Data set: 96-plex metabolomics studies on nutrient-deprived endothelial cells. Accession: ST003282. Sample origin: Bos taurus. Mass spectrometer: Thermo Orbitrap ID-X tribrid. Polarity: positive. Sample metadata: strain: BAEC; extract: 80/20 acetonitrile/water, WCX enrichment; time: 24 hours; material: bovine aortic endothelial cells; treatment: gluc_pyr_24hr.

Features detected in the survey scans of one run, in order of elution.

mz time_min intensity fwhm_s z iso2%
293.309 18.37 1.5e5 11 - -
296.344 18.37 1.3e5 6 - -
246.205 18.37 6.7e5 14 1 -
245.198 18.37 3.9e5 13 1 -
245.196 18.37 1.6e5 13 1 9
298.250 18.39 3.9e5 9 - -
299.256 18.39 1.8e5 6 - -
299.358 18.39 1.2e5 8 - -
246.202 18.39 3.4e5 14 - -
294.386 18.42 3.7e5 31 - -
299.306 18.42 3.2e5 11 1 -
300.247 18.42 1.4e5 11 - -
302.322 18.42 1.3e5 27 - -
297.350 18.45 9.6e5 6 1 -
295.269 18.45 2.4e5 16 - -
303.325 18.45 2.2e5 6 - -
297.405 18.45 1.7e5 23 - -
297.294 18.45 1.6e5 9 - -
296.324 18.45 1.1e5 9 - -
256.314 18.45 1.3e5 13 - -
296.329 18.47 1.1e5 5 - -
247.344 18.47 1.2e5 11 - -
294.332 18.50 3.3e5 13 - -
296.343 18.50 2.1e5 17 - -
303.317 18.50 1.4e5 11 - -
254.248 18.51 3.8e5 11 - -
300.352 18.52 1.7e5 5 - -
302.182 18.52 1.5e5 6 - -
301.359 18.52 1.3e5 8 - -
298.288 18.55 2.9e5 8 - -
299.348 18.55 2.4e5 9 - -
302.325 18.55 1.3e5 22 - -
301.176 18.55 1.3e5 11 - -
256.683 18.56 1.1e5 6 - -
299.283 18.58 7.1e5 8 - -
297.282 18.58 1.3e5 11 - -
260.279 18.59 1.2e5 6 - -
261.334 18.59 1.1e5 8 - -
296.330 18.60 4.6e5 13 - -
248.267 18.60 1.4e5 13 - -
248.256 18.60 1.1e5 8 - -
260.702 18.61 1.9e5 9 2 -
256.683 18.61 1.6e5 8 - -
299.236 18.63 3.5e5 6 - -
298.288 18.63 3.4e5 8 1 -
299.349 18.63 3.2e5 8 - -
300.240 18.63 2.8e5 9 1 -
297.333 18.63 2.6e5 13 - -
299.234 18.63 2.3e5 8 - -
295.338 18.63 1.3e5 16 - -
248.242 18.63 3.6e5 14 - -
296.344 18.65 2.9e5 13 - -
295.316 18.65 2.7e5 9 - -
297.284 18.65 2.0e5 13 - -
303.225 18.65 1.5e5 11 - -
255.227 18.65 3.6e5 2 - -
254.248 18.65 3.4e5 10 1 -
248.254 18.65 1.6e5 14 - -
294.332 18.68 4.1e5 5 - -
295.311 18.68 2.3e5 13 - -
300.352 18.68 1.5e5 9 - -
303.360 18.71 2.8e5 6 - -
297.285 18.71 2.4e5 9 - -
303.329 18.71 1.9e5 6 - -
296.279 18.71 1.4e5 11 - -
297.323 18.71 1.2e5 14 - -
251.207 18.71 1.3e5 4 - -
250.295 18.72 1.3e5 12 - -
251.202 18.72 1.2e5 3 - -
295.275 18.73 9.2e5 11 - -
298.354 18.73 3.6e5 17 - -
249.276 18.73 3.1e5 9 - -
250.282 18.73 2.9e5 11 - -
250.199 18.73 1.7e5 14 - -
245.306 18.73 1.2e5 17 - -
261.354 18.74 2.8e5 11 - -
293.234 18.76 3.1e5 8 - -
303.359 18.76 2.6e5 17 - -
297.304 18.76 1.9e5 8 - -
294.340 18.76 1.8e5 36 - -
295.336 18.76 1.3e5 27 - -
299.360 18.76 1.2e5 8 - -
254.224 18.76 5.6e5 9 - -
251.202 18.76 2.3e5 5 - -
251.208 18.76 2.1e5 8 - -
249.195 18.76 1.4e5 16 - -
256.237 18.77 1.7e5 11 - -
252.211 18.77 1.2e5 9 - -
257.214 18.77 1.2e5 6 - -
296.282 18.78 5.1e5 13 - -
294.332 18.78 5.1e5 13 1 -
303.288 18.78 4.4e5 9 - -
303.328 18.78 2.2e5 11 - -
250.205 18.78 3.3e5 13 - -
249.189 18.78 2.3e5 9 1 -
247.183 18.78 1.5e5 9 - -
257.237 18.79 1.3e5 6 - -
296.345 18.81 3.8e5 14 - -
303.297 18.81 1.7e5 14 - -
257.214 18.82 2.9e5 9 1 -
251.202 18.82 2.0e5 3 - -
255.288 18.82 1.7e5 10 - -
258.235 18.82 1.3e5 11 - -
255.316 18.85 2.4e5 9 - -
256.774 18.85 1.6e5 6 - -
260.342 18.85 1.2e5 6 - -
251.204 18.85 1.1e5 4 - -
297.349 18.86 1.1e6 25 - -
254.224 18.86 2.8e5 6 - -
254.218 18.86 1.9e5 6 - -
250.279 18.86 1.9e5 17 - -
254.313 18.86 1.8e5 14 - -
246.264 18.86 1.7e5 12 - -
255.768 18.86 1.4e5 8 - -
260.354 18.87 3.2e5 7 - -
257.332 18.87 1.4e5 13 1 -
256.333 18.87 1.2e5 17 - -
255.789 18.87 1.2e5 9 - -
301.358 18.89 3.6e5 9 - -
299.320 18.89 3.3e5 5 - -
252.298 18.89 3.6e5 12 1 5
253.295 18.89 2.9e5 10 - -
255.326 18.89 1.1e5 7 - -
261.360 18.90 1.0e6 8 - -
256.326 18.90 2.5e5 22 - -
256.324 18.90 2.4e5 11 - -
260.822 18.90 2.0e5 6 - -
256.317 18.90 1.7e5 9 - -
260.821 18.90 1.4e5 6 - -
255.771 18.90 1.2e5 9 - -
253.304 18.92 2.9e5 10 - -
253.301 18.92 2.2e5 14 - -
250.289 18.92 2.1e5 13 1 -
253.292 18.92 1.8e5 9 - -
254.298 18.92 1.2e5 5 - -
261.289 18.92 2.5e5 5 - -
260.342 18.92 1.7e5 5 - -
261.357 18.92 1.6e5 11 - -
256.329 18.92 1.1e5 10 - -
251.286 18.94 2.4e5 4 - -
259.325 18.94 2.6e5 12 1 37
256.311 18.94 1.1e5 10 - -
255.317 18.96 2.0e5 4 - -
247.236 18.96 1.9e5 10 - -
255.319 18.96 1.6e5 8 - -
253.229 18.98 2.0e5 3 1 12
254.298 18.98 1.1e5 2 - -
251.285 18.99 4.6e5 5 - -
254.248 18.99 3.4e5 13 - -
255.308 18.99 3.1e5 23 - -
253.220 18.99 1.9e5 6 - -
249.273 19.01 4.9e5 11 - -
253.214 19.01 2.6e5 2 - -
255.242 19.03 4.6e5 3 - -
252.289 19.03 1.7e5 9 - -
250.227 19.05 3.3e5 7 1 13
253.214 19.05 2.3e5 6 - -
246.200 19.05 2.1e5 11 - -
256.247 19.05 2.7e5 7 - -
256.245 19.05 2.1e5 8 - -
251.226 19.05 1.5e5 11 1 13
260.275 19.05 1.3e5 4 - -
247.204 19.06 6.0e5 7 1 -
249.216 19.06 3.2e5 6 - -
250.219 19.06 3.0e5 4 1 23
245.194 19.06 2.5e5 8 - -
255.242 19.06 5.9e5 3 - -
259.269 19.06 1.9e5 5 - -
254.313 19.06 1.3e5 3 - -
261.249 19.06 1.1e5 11 - -
252.298 19.06 1.1e5 2 - -
246.198 19.08 3.4e5 13 - -
255.242 19.08 5.2e5 2 - -
253.229 19.08 4.6e5 8 1 35
258.255 19.08 4.5e5 8 1 -
261.289 19.08 3.7e5 11 - -
257.251 19.08 2.6e5 11 - -
248.351 19.10 2.2e5 4 - -
247.215 19.10 1.1e5 10 2 -
253.215 19.10 1.8e5 4 - -
253.220 19.10 1.1e5 8 - -
255.319 19.10 1.1e5 3 - -
255.242 19.12 5.3e5 2 - -
260.354 19.12 3.4e5 3 - -
254.248 19.12 3.2e5 25 - -
259.269 19.12 2.6e5 6 - -
257.275 19.12 1.6e5 13 1 -
254.313 19.12 1.4e5 4 - -
261.270 19.12 1.3e5 9 - -
258.257 19.13 3.1e5 10 - -
258.236 19.13 2.5e5 13 - -
255.319 19.13 1.3e5 3 - -
258.327 19.13 1.2e5 6 - -
249.354 19.15 1.3e5 14 - -
256.248 19.15 2.5e5 9 - -
260.276 19.15 2.0e5 4 - -
249.357 19.17 3.5e5 11 - -
247.204 19.17 3.3e5 6 - -
261.274 19.17 5.9e5 5 - -
259.347 19.18 6.4e5 4 - -
260.268 19.18 4.5e5 6 - -
259.271 19.18 1.7e5 6 - -
248.267 19.20 2.7e5 6 - -
255.242 19.22 3.9e5 4 - -
254.310 19.22 1.3e5 4 - -
259.357 19.22 3.9e5 5 - -
259.265 19.22 2.7e5 7 - -
261.277 19.22 2.1e5 7 - -
258.330 19.22 1.4e5 8 - -
252.262 19.24 2.9e5 3 - -
249.246 19.24 1.7e5 3 - -
252.304 19.24 1.5e5 8 - -
256.317 19.24 9.9e5 7 - -
261.274 19.24 8.4e5 7 - -
256.341 19.24 4.4e5 5 1 45
261.280 19.24 1.1e5 7 - -
256.329 19.25 3.0e5 6 - -
259.345 19.25 2.6e5 9 - -
251.258 19.27 5.2e5 4 - -
249.246 19.27 4.8e5 3 - -
248.240 19.27 3.9e5 4 - -
247.236 19.27 1.9e5 8 - -
256.317 19.27 9.1e5 7 1 -
258.360 19.27 4.4e5 8 1 -
256.336 19.27 2.9e5 10 - -
250.282 19.29 6.4e5 3 - -
255.297 19.29 2.6e5 3 - -
247.257 19.29 2.0e5 7 - -
254.310 19.29 1.5e5 6 - -
257.332 19.29 1.2e5 10 - -
253.285 19.31 1.8e5 3 - -
251.286 19.31 1.9e5 7 - -
255.322 19.31 1.1e5 6 - -
250.295 19.32 3.3e5 7 - -
249.276 19.34 1.1e6 6 1 -
249.246 19.34 6.4e5 6 1 10
248.240 19.34 5.0e5 4 - -
253.291 19.34 4.2e5 7 - -
248.243 19.34 3.7e5 11 - -
249.291 19.34 3.1e5 7 - -
247.236 19.34 2.9e5 6 - -
249.279 19.34 2.8e5 6 - -
253.285 19.34 2.8e5 5 1 21
249.289 19.34 2.7e5 7 - -
250.285 19.34 1.7e5 8 - -
252.262 19.34 1.0e6 8 1 -
251.258 19.34 8.7e5 6 - -
250.255 19.34 2.4e5 7 - -
255.297 19.36 3.9e5 6 - -
248.351 19.38 1.2e5 9 - -
261.357 19.38 1.0e6 4 - -
260.348 19.38 2.2e5 7 - -
253.314 19.38 1.6e5 5 - -
245.332 19.39 1.0e6 8 - -
247.342 19.39 8.0e5 7 1 -
246.338 19.39 7.3e5 8 - -
246.335 19.39 4.6e5 7 1 -
246.332 19.39 4.3e5 7 1 -
247.345 19.39 2.0e5 7 - -
248.342 19.39 1.8e5 5 - -
256.222 19.39 3.6e5 3 - -
251.190 19.39 3.2e5 3 - -
253.308 19.39 1.5e5 8 - -
255.320 19.39 1.3e5 8 - -
244.326 19.41 1.4e5 5 - -
251.279 19.43 1.1e6 10 - -
256.222 19.45 1.1e6 7 1 9
254.228 19.45 1.0e6 6 - -
255.213 19.45 9.6e5 7 - -
254.210 19.45 8.2e5 7 - -
253.212 19.45 7.5e5 6 - -
256.231 19.45 4.7e5 8 - -
255.243 19.45 3.0e5 7 - -
251.218 19.46 1.0e6 6 - -
253.224 19.46 9.8e5 7 - -
255.221 19.46 8.1e5 7 - -
249.181 19.46 2.8e5 8 - -
248.175 19.46 1.6e5 7 - -
257.249 19.46 1.0e6 8 1 -
254.234 19.46 9.0e5 8 - -
256.228 19.46 7.8e5 8 - -
254.222 19.46 7.4e5 6 - -
257.252 19.46 7.3e5 8 1 -
257.231 19.46 7.2e5 9 1 -
252.218 19.46 5.6e5 8 - -
253.209 19.48 1.1e6 7 - -
254.236 19.48 6.9e5 7 - -
253.227 19.48 6.9e5 8 - -
252.224 19.48 4.6e5 7 - -
254.218 19.48 4.2e5 8 - -
248.190 19.48 2.4e5 7 - -
247.184 19.48 1.6e5 7 - -
248.187 19.48 1.2e5 6 - -
257.247 19.48 9.8e5 9 - -
256.249 19.48 7.5e5 8 - -
254.231 19.48 5.4e5 8 - -
255.210 19.50 7.3e5 7 - -
248.181 19.50 1.3e5 7 - -
248.193 19.50 1.1e5 9 - -
258.258 19.50 1.5e5 7 - -
258.247 19.50 1.2e5 7 - -
252.206 19.51 7.1e5 8 - -
254.248 19.51 2.8e5 2 - -
245.332 19.53 2.6e5 9 - -
251.279 19.53 6.9e5 2 - -
251.197 19.53 4.6e5 2 - -
257.233 19.53 3.7e5 11 1 -
254.284 19.53 1.3e5 6 - -
261.280 19.53 1.2e5 5 - -
248.257 19.55 1.1e5 7 - -
254.248 19.57 3.1e5 7 - -
256.217 19.57 3.0e5 5 - -
254.313 19.58 8.8e5 2 - -
251.197 19.58 1.9e5 4 - -
246.338 19.60 1.4e5 5 - -
258.227 19.64 3.4e5 14 - -
250.282 19.65 1.7e5 5 - -
251.359 19.67 1.2e5 6 - -
251.279 19.67 3.7e5 5 - -
256.323 19.67 3.0e5 13 1 -
259.348 19.67 1.1e5 17 - -
251.199 19.69 3.8e5 8 - -
250.282 19.69 3.0e5 2 - -
251.258 19.69 1.5e5 3 - -
255.319 19.69 4.1e5 10 - -
256.340 19.69 2.4e5 14 1 32
253.292 19.69 1.7e5 2 1 -
250.284 19.71 3.7e5 3 - -
248.183 19.71 1.5e5 5 - -
250.282 19.72 4.9e5 8 1 11
250.288 19.72 2.7e5 3 - -
249.276 19.74 4.7e5 4 1 12
259.249 19.74 2.1e5 6 - -
257.323 19.74 1.2e5 11 - -
251.205 19.76 1.4e5 9 - -
254.131 19.76 4.0e5 3 - -
254.248 19.76 2.5e5 7 1 9
258.200 19.76 2.3e5 15 - -
260.265 19.76 1.6e5 7 - -
250.288 19.77 2.2e5 5 - -
244.323 19.77 2.0e5 10 - -
254.298 19.77 1.4e5 7 - -
249.276 19.79 5.0e5 6 - -
251.279 19.79 2.9e5 5 - -
254.221 19.79 2.5e5 10 - -
248.240 19.79 1.1e5 7 - -
251.199 19.79 2.1e5 8 - -
254.131 19.81 5.1e5 4 1 -
247.272 19.81 2.0e5 17 - -
251.205 19.81 1.3e5 6 - -
254.248 19.84 2.8e5 3 1 -
244.323 19.84 1.7e5 9 - -
259.249 19.84 4.1e5 6 1 -
260.342 19.86 3.5e5 6 - -
251.279 19.88 2.0e5 4 - -
254.215 19.88 1.4e5 4 - -
254.221 19.88 2.5e5 8 - -
254.298 19.88 1.1e5 10 - -
254.307 19.90 2.8e5 6 - -
255.158 19.90 2.5e5 11 1 -
258.227 19.90 1.4e5 4 1 -
256.228 19.91 1.6e5 11 - -
256.742 19.91 1.1e5 4 - -
248.183 19.93 2.0e5 10 - -
253.211 19.95 1.3e5 4 - -
248.184 19.96 2.0e5 3 - -
252.208 19.97 2.7e5 12 1 -
254.248 19.98 2.7e5 8 1 -
251.279 20.00 1.6e5 8 - -
249.246 20.04 1.4e5 4 - -
250.238 20.04 2.1e5 3 2 -
230.259 20.82 7.4e5 3 - -
230.253 20.82 7.3e5 4 - -
224.705 20.82 3.3e5 2 2 -
228.279 20.82 2.0e5 2 - -
228.240 20.82 1.7e5 4 - -
229.249 20.82 1.5e5 3 - -
222.187 20.82 1.2e5 2 - -
221.686 20.82 1.2e5 2 - -
221.188 20.82 3.0e5 4 2 -
228.246 20.82 2.3e5 4 - -
223.237 20.82 2.0e5 2 - -
229.285 20.82 1.4e5 4 - -
225.188 20.82 1.2e5 6 - -
227.302 20.83 3.7e5 3 1 -
229.261 20.83 3.7e5 3 - -
229.727 20.83 1.8e5 3 2 -
228.249 20.83 1.5e5 5 1 -
229.719 20.83 1.3e5 3 - -
221.326 20.84 7.0e5 5 1 -
227.688 20.84 1.3e5 2 - -
222.350 20.85 2.7e5 6 1 32
223.357 20.85 2.3e5 6 - -
229.273 20.85 2.1e5 5 - -
222.268 20.85 1.6e5 4 - -
226.282 20.85 1.4e5 7 - -
224.348 20.86 8.1e5 4 1 -
230.259 20.86 4.2e5 4 - -
228.694 20.86 3.3e5 3 2 -
224.705 20.86 2.2e5 5 - -
